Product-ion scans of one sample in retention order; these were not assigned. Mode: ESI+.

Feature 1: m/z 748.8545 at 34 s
90.977 (709), 158.964 (588), 204.957 (192), 226.952 (999), 272.944 (562), 294.937 (11), 340.931 (117), 343.810 (10), 362.926 (67), 408.920 (186), 465.368 (10), 476.904 (13)

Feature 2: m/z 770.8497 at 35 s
90.977 (312), 158.964 (432), 226.952 (999), 294.938 (38), 362.927 (182), 430.914 (114)

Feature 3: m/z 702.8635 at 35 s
90.977 (367), 158.964 (451), 226.952 (999), 294.939 (33), 362.883 (15), 362.927 (177), 430.917 (50)

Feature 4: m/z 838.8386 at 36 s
90.977 (268), 158.964 (399), 226.952 (999), 294.940 (62), 362.926 (288), 430.915 (177), 560.565 (28), 583.836 (29)

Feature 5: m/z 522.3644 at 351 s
86.097 (123), 104.107 (15), 125.000 (46), 144.102 (26), 184.073 (999), 236.149 (210), 435.299 (14), 504.369 (69)

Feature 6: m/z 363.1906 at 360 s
90.977 (140), 116.993 (14), 158.964 (79), 172.047 (27), 225.087 (23), 226.952 (18), 253.081 (65), 309.963 (10), 345.180 (103), 345.243 (8), 363.191 (999)

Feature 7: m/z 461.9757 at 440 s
274.098 (16), 302.093 (18), 303.100 (249), 309.943 (12), 309.979 (13), 324.013 (18), 326.030 (17), 336.013 (20), 353.016 (13), 364.009 (13), 381.011 (86), 381.056 (10), 382.019 (999), 461.975 (104)

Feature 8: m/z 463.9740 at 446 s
121.018 (10), 223.797 (11), 224.830 (11), 252.262 (14), 258.775 (11), 302.092 (45), 303.100 (222), 328.029 (26), 338.011 (19), 382.020 (57), 383.009 (72), 384.017 (999), 415.966 (12), 463.973 (118)

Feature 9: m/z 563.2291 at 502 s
111.865 (53), 287.083 (45), 309.991 (61), 434.214 (52), 463.250 (113), 489.227 (83), 490.197 (284), 502.200 (76), 507.238 (96), 517.223 (793), 535.234 (924), 556.881 (52), 563.229 (999)

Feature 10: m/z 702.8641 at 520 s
90.977 (406), 158.964 (506), 226.951 (999), 294.940 (52), 303.953 (20), 309.968 (20), 309.999 (34), 362.926 (198), 430.914 (43), 532.674 (20)

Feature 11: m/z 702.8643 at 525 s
90.977 (351), 110.878 (20), 158.964 (491), 226.952 (999), 294.939 (30), 309.947 (19), 309.982 (19), 362.926 (168), 430.917 (27), 678.672 (23)

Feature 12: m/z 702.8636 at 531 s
84.097 (15), 90.977 (361), 94.940 (14), 106.105 (15), 158.964 (463), 226.952 (999), 294.939 (60), 362.927 (147), 430.914 (35)

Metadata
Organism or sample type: Stachytarpheta cayennensis
Instrument: Q Exactive
Preparation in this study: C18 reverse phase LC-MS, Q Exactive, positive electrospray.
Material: plant
Extract: methanol-water (4:1)
Method: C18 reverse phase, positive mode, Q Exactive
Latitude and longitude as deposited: 21.65 N, 158.07 W
Data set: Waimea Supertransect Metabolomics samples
